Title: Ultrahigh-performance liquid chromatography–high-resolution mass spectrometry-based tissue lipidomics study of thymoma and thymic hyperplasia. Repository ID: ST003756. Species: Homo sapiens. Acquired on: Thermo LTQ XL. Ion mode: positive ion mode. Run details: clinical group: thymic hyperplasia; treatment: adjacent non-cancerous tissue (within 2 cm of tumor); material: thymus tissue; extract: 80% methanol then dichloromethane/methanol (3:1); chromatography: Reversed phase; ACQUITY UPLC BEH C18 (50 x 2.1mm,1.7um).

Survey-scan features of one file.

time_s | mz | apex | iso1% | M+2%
421 | 758.272 | 1.7e4 | - | -
421 | 759.393 | 1.5e4 | - | -
422 | 860.615 | 8.3e4 | 51 | 24
422 | 198.087 | 5.5e4 | - | -
422 | 759.506 | 4.7e4 | - | -
422 | 736.515 | 1.2e4 | - | -
422 | 759.084 | 1.1e4 | - | -
423 | 811.625 | 2.9e4 | - | -
423 | 748.556 | 1.9e4 | - | -
423 | 759.690 | 1.9e4 | - | -
423 | 1142.912 | 1.5e4 | - | -
423 | 760.624 | 1.5e4 | - | -
423 | 808.544 | 1.2e4 | - | -
423 | 315.543 | 1.1e4 | - | -
424 | 758.764 | 2.5e4 | 67 | -
424 | 758.371 | 2.4e4 | - | -
424 | 758.911 | 1.3e4 | 113 | -
424 | 842.521 | 1.1e4 | - | -
424 | 759.637 | 4.2e4 | - | -
424 | 766.608 | 3.9e4 | - | -
424 | 784.700 | 2.4e4 | - | -
424 | 766.517 | 1.8e4 | - | -
424 | 904.640 | 1.7e4 | - | -
425 | 759.451 | 1.7e4 | - | -
425 | 787.531 | 1.4e4 | - | -
425 | 758.958 | 1.3e4 | - | -
425 | 191.646 | 1.2e4 | - | -
426 | 198.083 | 5.5e4 | - | -
427 | 784.658 | 6.6e4 | 49 | -
427 | 784.510 | 5.3e4 | 45 | -
427 | 785.512 | 3.2e4 | - | -
427 | 784.467 | 2.2e4 | 77 | -
427 | 784.475 | 2.2e4 | 78 | -
427 | 794.560 | 1.9e4 | - | -
427 | 282.279 | 1.6e4 | - | -
427 | 785.468 | 1.3e4 | - | -
427 | 784.330 | 1.3e4 | - | -
427 | 315.546 | 1.1e4 | - | -
427 | 686.512 | 1.1e4 | - | -
428 | 784.628 | 1.0e5 | 54 | 17
428 | 767.600 | 3.4e4 | - | -
428 | 784.492 | 3.0e4 | - | -
428 | 784.738 | 1.6e4 | - | -
428 | 808.561 | 1.1e4 | - | -
428 | 785.701 | 1.1e4 | - | -
429 | 784.453 | 2.9e4 | - | -
429 | 784.712 | 2.5e4 | 47 | -
429 | 784.445 | 2.2e4 | 81 | -
429 | 758.403 | 2.1e4 | 94 | -
429 | 966.349 | 1.8e4 | - | -
429 | 785.681 | 1.5e4 | - | -
429 | 241.589 | 1.3e4 | - | -
429 | 749.620 | 1.1e4 | - | -
430 | 784.519 | 4.9e4 | 48 | -
430 | 784.647 | 4.8e4 | - | -
430 | 758.673 | 2.8e4 | - | -
430 | 795.598 | 2.5e4 | - | -
430 | 429.490 | 2.4e4 | - | -
430 | 784.725 | 2.2e4 | - | -
430 | 784.434 | 2.2e4 | 81 | -
430 | 718.564 | 2.2e4 | - | -
430 | 902.577 | 2.1e4 | - | -
430 | 767.616 | 1.6e4 | - | -
430 | 618.464 | 1.5e4 | - | -
430 | 785.476 | 1.4e4 | - | -
430 | 251.144 | 1.2e4 | - | -
430 | 758.828 | 1.2e4 | - | -
430 | 536.504 | 1.1e4 | - | -
431 | 784.635 | 6.7e4 | 49 | 27
431 | 784.499 | 3.2e4 | - | -
431 | 784.485 | 3.1e4 | 48 | -
431 | 784.689 | 2.8e4 | - | -
431 | 758.704 | 2.1e4 | - | -
431 | 759.489 | 1.7e4 | - | -
431 | 758.784 | 1.6e4 | - | -
431 | 184.073 | 1.2e4 | - | -
432 | 785.663 | 2.8e4 | - | -
432 | 886.580 | 2.2e4 | - | -
432 | 784.402 | 1.7e4 | - | -
432 | 820.610 | 1.4e4 | - | -
432 | 758.882 | 1.3e4 | - | -
432 | 840.564 | 6.0e4 | 30 | -
432 | 759.514 | 2.9e4 | - | -
432 | 785.525 | 2.6e4 | 74 | -
432 | 784.382 | 1.6e4 | - | -
433 | 198.084 | 4.6e4 | - | -
433 | 758.649 | 3.6e4 | - | -
433 | 199.959 | 3.1e4 | - | -
433 | 618.454 | 1.3e4 | - | -
433 | 759.465 | 1.2e4 | - | -
433 | 797.528 | 1.1e4 | - | -
434 | 785.650 | 2.8e4 | - | -
434 | 810.666 | 1.4e4 | - | -
435 | 692.559 | 9.4e4 | 49 | -
435 | 304.300 | 1.6e4 | - | -
435 | 750.554 | 1.6e4 | - | -
435 | 778.538 | 1.3e4 | - | -
435 | 863.567 | 1.1e4 | - | -
436 | 199.961 | 3.0e4 | - | -
436 | 813.566 | 2.9e4 | - | -
436 | 815.550 | 2.4e4 | - | -
436 | 811.630 | 1.7e4 | - | -
436 | 758.768 | 1.6e4 | - | -
436 | 764.520 | 1.6e4 | 51 | -
436 | 878.575 | 1.3e4 | - | -
436 | 770.570 | 1.2e4 | - | -
437 | 758.536 | 9.2e4 | - | -
437 | 785.560 | 5.6e4 | - | -
437 | 705.622 | 1.9e4 | - | -
437 | 705.569 | 1.9e4 | - | -
437 | 731.608 | 1.8e4 | - | -
437 | 799.834 | 1.5e4 | - | -
437 | 703.604 | 1.4e4 | - | -
437 | 812.579 | 1.3e4 | - | -
437 | 384.336 | 1.3e4 | - | -
437 | 864.571 | 1.1e4 | - | -
438 | 575.477 | 1.8e4 | - | -
438 | 744.608 | 1.2e4 | - | -
439 | 758.495 | 2.3e4 | - | -
439 | 832.582 | 1.7e4 | 58 | -
439 | 759.542 | 4.7e4 | - | -
439 | 785.629 | 3.1e4 | 28 | -
439 | 810.566 | 2.8e4 | 52 | -
439 | 736.529 | 1.7e4 | - | -
439 | 614.177 | 1.6e4 | - | -
439 | 705.617 | 1.6e4 | - | -
439 | 122.096 | 1.2e4 | - | -
439 | 766.616 | 1.1e4 | - | -
440 | 822.599 | 7.1e4 | 59 | -
440 | 406.329 | 2.4e4 | - | -
440 | 810.643 | 2.0e4 | - | -
440 | 601.488 | 1.4e4 | - | -
440 | 730.596 | 1.2e4 | - | -
440 | 242.175 | 1.1e4 | - | -
441 | 429.473 | 1.5e4 | - | -
441 | 782.596 | 1.4e4 | - | -
442 | 382.332 | 2.1e4 | - | -
442 | 772.603 | 2.0e4 | - | -
442 | 799.593 | 1.2e4 | - | -
442 | 524.503 | 1.2e4 | - | -
443 | 800.557 | 2.2e4 | 72 | -
443 | 784.523 | 1.9e4 | - | -
443 | 807.635 | 1.8e4 | 48 | -
443 | 860.632 | 1.1e4 | - | -
444 | 792.608 | 2.6e4 | - | -
444 | 752.549 | 1.5e4 | - | -
444 | 758.466 | 1.4e4 | - | -
444 | 826.557 | 1.3e4 | - | -
445 | 887.633 | 3.6e4 | 29 | -
445 | 768.547 | 3.1e4 | - | -
445 | 814.560 | 3.0e4 | - | -
445 | 759.527 | 1.2e4 | - | -
446 | 743.482 | 1.3e4 | - | -
447 | 742.531 | 5.3e4 | - | -
447 | 116.070 | 2.5e4 | - | -
447 | 768.629 | 2.4e4 | 48 | -
447 | 742.727 | 1.8e4 | - | -
447 | 742.415 | 1.7e4 | - | -
447 | 791.572 | 1.3e4 | - | -
448 | 886.630 | 6.8e4 | - | -
448 | 742.515 | 6.1e4 | 45 | -
448 | 742.642 | 5.2e4 | - | -
448 | 742.503 | 3.7e4 | - | -
448 | 768.525 | 1.9e4 | - | -
448 | 742.436 | 1.6e4 | - | -
448 | 768.656 | 1.3e4 | - | -
448 | 742.340 | 1.3e4 | - | -
448 | 742.406 | 1.1e4 | - | -
448 | 742.631 | 5.1e4 | - | -
448 | 744.558 | 2.8e4 | - | -
448 | 250.956 | 1.6e4 | - | -
448 | 702.590 | 1.2e4 | - | -
449 | 185.897 | 1.5e4 | - | -
449 | 603.487 | 1.5e4 | - | -
449 | 743.448 | 1.4e4 | - | -
449 | 795.575 | 1.4e4 | - | -
449 | 618.445 | 1.4e4 | - | -
449 | 742.781 | 1.2e4 | - | -
449 | 966.318 | 1.2e4 | - | -
449 | 1125.917 | 1.1e4 | - | -
449 | 722.514 | 1.1e4 | - | -
449 | 742.825 | 1.1e4 | - | -
450 | 768.566 | 6.1e4 | 44 | -
450 | 764.556 | 5.3e4 | - | -
450 | 185.646 | 3.3e4 | 17 | -
450 | 811.624 | 2.3e4 | - | -
450 | 429.479 | 2.1e4 | - | -
450 | 766.595 | 1.8e4 | - | -
450 | 815.562 | 1.5e4 | - | -
450 | 780.529 | 1.5e4 | 46 | -
450 | 789.579 | 1.2e4 | - | -
450 | 742.375 | 1.2e4 | 206 | -
451 | 771.599 | 8.9e4 | - | -
451 | 791.552 | 5.2e4 | - | -
451 | 758.547 | 4.3e4 | - | -
451 | 904.616 | 3.2e4 | - | -
451 | 788.508 | 2.3e4 | - | -
451 | 822.625 | 2.1e4 | - | -
451 | 116.143 | 1.3e4 | - | -
451 | 742.366 | 1.3e4 | 186 | -
452 | 742.618 | 7.1e4 | 34 | 22
452 | 198.082 | 4.1e4 | - | -
452 | 742.697 | 2.4e4 | 39 | -
452 | 743.484 | 1.8e4 | - | -
452 | 768.685 | 1.5e4 | - | -
452 | 768.490 | 1.3e4 | - | -
452 | 742.872 | 1.2e4 | - | -
453 | 742.533 | 6.4e4 | 54 | -
453 | 742.658 | 3.5e4 | 48 | -
453 | 742.689 | 2.4e4 | 38 | -
453 | 765.560 | 2.1e4 | - | -
453 | 768.647 | 2.0e4 | - | -
453 | 392.287 | 1.9e4 | - | -
453 | 788.598 | 1.5e4 | - | -
454 | 810.522 | 2.1e4 | - | -
454 | 875.532 | 1.8e4 | - | -
454 | 768.512 | 1.6e4 | - | -
454 | 768.672 | 1.4e4 | - | -
455 | 784.552 | 3.7e4 | - | -
455 | 794.573 | 2.9e4 | - | -
455 | 862.577 | 1.1e4 | - | -
456 | 199.954 | 2.1e4 | - | -
456 | 720.581 | 1.4e4 | - | -
456 | 816.585 | 1.3e4 | - | -
456 | 522.524 | 4.9e4 | 31 | -
456 | 791.568 | 1.5e4 | - | -
456 | 789.513 | 1.3e4 | - | -
456 | 192.150 | 1.3e4 | - | -
457 | 603.514 | 1.7e4 | - | -
457 | 339.345 | 1.3e4 | - | -
458 | 768.619 | 5.2e4 | 50 | -
458 | 742.523 | 4.2e4 | - | -
458 | 758.526 | 2.0e4 | - | -
458 | 114.066 | 1.4e4 | - | -
458 | 784.535 | 1.3e4 | - | -
458 | 604.510 | 1.3e4 | - | -
458 | 125.107 | 1.2e4 | - | -
459 | 132.102 | 8.5e4 | - | -
459 | 768.628 | 5.7e4 | 46 | -
459 | 772.620 | 2.3e4 | - | -
459 | 785.626 | 1.7e4 | - | -
459 | 772.552 | 1.6e4 | - | -
459 | 785.563 | 1.2e4 | - | -
459 | 384.358 | 1.2e4 | - | -
459 | 794.555 | 1.1e4 | - | -
460 | 814.612 | 1.1e4 | - | -
460 | 768.698 | 1.1e4 | - | -
461 | 821.623 | 8.1e4 | - | -
461 | 799.603 | 5.5e4 | - | -
461 | 725.559 | 3.8e4 | - | -
461 | 199.959 | 3.1e4 | - | -
461 | 705.576 | 2.5e4 | - | -
461 | 706.514 | 2.0e4 | - | -
461 | 724.617 | 1.7e4 | - | -
461 | 603.501 | 1.5e4 | - | -
461 | 712.531 | 1.5e4 | - | -
461 | 966.300 | 1.5e4 | - | -
462 | 198.086 | 4.2e4 | - | -
462 | 724.594 | 3.5e4 | 50 | -
462 | 782.588 | 2.7e4 | - | -
462 | 810.568 | 2.2e4 | 62 | -
462 | 429.469 | 2.2e4 | - | -
462 | 758.507 | 1.8e4 | - | -
462 | 810.534 | 1.3e4 | 82 | -
463 | 860.614 | 5.3e4 | - | -
463 | 724.467 | 4.0e4 | - | -
463 | 724.601 | 2.6e4 | - | -
463 | 746.509 | 2.6e4 | - | -
463 | 724.435 | 1.9e4 | - | -
463 | 725.577 | 1.8e4 | - | -
463 | 724.650 | 1.4e4 | - | -
464 | 798.600 | 9.5e4 | - | -
464 | 725.501 | 3.7e4 | - | -
464 | 170.066 | 2.5e4 | - | -
464 | 772.623 | 1.4e4 | - | -
464 | 338.329 | 1.2e4 | - | -
464 | 241.572 | 1.1e4 | - | -
464 | 181.135 | 2.0e4 | - | -
465 | 750.573 | 3.5e4 | - | -
465 | 199.960 | 3.1e4 | - | -
465 | 861.618 | 2.4e4 | - | -
465 | 837.601 | 2.3e4 | - | -
465 | 747.513 | 1.7e4 | - | -
465 | 800.605 | 1.3e4 | - | -
465 | 618.419 | 1.3e4 | - | -
466 | 724.588 | 4.7e4 | - | -
466 | 429.459 | 1.9e4 | - | -
466 | 750.476 | 1.5e4 | - | -
466 | 707.519 | 1.5e4 | - | -
466 | 966.276 | 1.5e4 | - | -
466 | 887.568 | 1.4e4 | - | -
466 | 758.515 | 1.3e4 | - | -
466 | 495.238 | 1.1e4 | - | -
467 | 780.589 | 5.6e4 | 55 | -
467 | 744.551 | 3.9e4 | - | -
467 | 836.635 | 3.5e4 | - | -
467 | 770.556 | 2.0e4 | - | -
467 | 607.376 | 1.9e4 | 43 | -
467 | 832.582 | 1.1e4 | - | -
468 | 750.524 | 5.6e4 | - | -
468 | 750.489 | 1.9e4 | - | -
468 | 725.487 | 1.6e4 | - | -
468 | 764.573 | 1.5e4 | - | -
468 | 810.644 | 1.4e4 | - | -
469 | 664.457 | 8.4e4 | 27 | -
469 | 838.621 | 6.1e4 | - | -
469 | 724.569 | 4.8e4 | - | -
469 | 198.084 | 3.9e4 | - | -
469 | 745.564 | 2.1e4 | - | -
469 | 810.579 | 1.9e4 | - | -
469 | 752.568 | 1.8e4 | - | -
469 | 125.986 | 1.7e4 | - | -
469 | 551.306 | 1.4e4 | - | -
469 | 846.635 | 1.1e4 | - | -
470 | 674.512 | 4.9e4 | 41 | -
470 | 1046.793 | 2.6e4 | 74 | -
470 | 680.512 | 1.1e4 | - | -
471 | 751.526 | 2.5e4 | - | -
471 | 744.668 | 1.3e4 | - | -
472 | 754.537 | 8.5e4 | 48 | -
472 | 839.624 | 1.6e4 | - | -
472 | 758.526 | 1.1e4 | - | -
472 | 862.631 | 5.7e4 | - | -
472 | 582.508 | 3.4e4 | 29 | -
472 | 170.066 | 3.0e4 | - | -
472 | 770.567 | 2.4e4 | - | -
472 | 137.046 | 1.9e4 | - | -
472 | 750.608 | 1.7e4 | - | -
472 | 658.541 | 1.4e4 | - | -
472 | 931.609 | 1.3e4 | - | -
472 | 627.534 | 1.2e4 | - | -
472 | 742.497 | 1.1e4 | - | -
472 | 909.616 | 1.1e4 | - | -
472 | 792.339 | 1.1e4 | - | -
473 | 742.643 | 2.0e4 | - | -
473 | 228.196 | 1.8e4 | - | -
473 | 770.675 | 1.7e4 | - | -
473 | 966.256 | 1.4e4 | - | -
473 | 707.602 | 1.2e4 | - | -
473 | 770.535 | 1.1e4 | - | -
474 | 747.599 | 7.9e4 | - | -
474 | 138.055 | 6.2e4 | - | -
474 | 782.588 | 2.0e4 | - | -
474 | 186.150 | 1.8e4 | - | -
474 | 760.511 | 1.3e4 | - | -
474 | 384.357 | 1.2e4 | - | -
474 | 882.597 | 1.1e4 | - | -
475 | 174.160 | 2.8e4 | - | -
475 | 780.551 | 2.7e4 | 43 | -
475 | 406.329 | 2.4e4 | - | -
475 | 189.102 | 1.8e4 | - | -
475 | 742.525 | 1.6e4 | - | -
476 | 100.512 | 6.0e4 | - | -
476 | 177.034 | 5.7e4 | - | -
476 | 742.612 | 3.0e4 | - | -
476 | 274.275 | 1.6e4 | - | -
477 | 770.643 | 3.2e4 | 45 | -
477 | 784.622 | 1.1e4 | - | -
477 | 618.406 | 1.1e4 | - | -
477 | 768.534 | 1.1e4 | - | -
478 | 171.149 | 3.9e4 | - | -
478 | 742.622 | 1.4e4 | - | -
479 | 237.092 | 8.8e4 | - | -
479 | 338.342 | 5.2e4 | - | -
479 | 560.501 | 3.5e4 | 38 | -
479 | 863.634 | 2.9e4 | 37 | -
480 | 520.508 | 9.5e4 | - | -
480 | 608.524 | 4.9e4 | 32 | -
480 | 744.563 | 2.9e4 | - | -
480 | 422.302 | 1.3e4 | - | -
480 | 786.527 | 1.1e4 | - | -
480 | 583.577 | 3.4e4 | 47 | -
480 | 1076.030 | 3.3e4 | 85 | -
480 | 1098.011 | 2.3e4 | 90 | -
480 | 921.857 | 2.3e4 | 70 | -
480 | 788.563 | 1.7e4 | - | -
480 | 790.563 | 1.7e4 | 49 | -
480 | 184.073 | 1.3e4 | - | -
480 | 412.378 | 1.2e4 | - | -
480 | 358.368 | 1.1e4 | - | -
481 | 704.561 | 4.4e4 | 42 | -
481 | 794.572 | 1.7e4 | 43 | -
481 | 576.474 | 1.5e4 | - | -
481 | 384.337 | 1.3e4 | - | -
482 | 521.510 | 3.5e4 | - | -
482 | 746.532 | 1.9e4 | - | -
482 | 918.604 | 1.3e4 | - | -
484 | 906.594 | 3.5e4 | - | -
484 | 734.794 | 2.7e4 | - | -
485 | 735.521 | 4.5e4 | 39 | -
485 | 772.524 | 3.1e4 | - | -
485 | 734.286 | 1.7e4 | - | -
485 | 763.543 | 1.6e4 | - | -
485 | 734.884 | 1.3e4 | - | -
485 | 1118.912 | 1.3e4 | - | -
485 | 850.536 | 1.2e4 | - | -
486 | 756.550 | 6.3e4 | 48 | -
486 | 751.563 | 3.0e4 | - | -
486 | 183.770 | 2.2e4 | - | -
486 | 735.421 | 1.9e4 | 78 | -
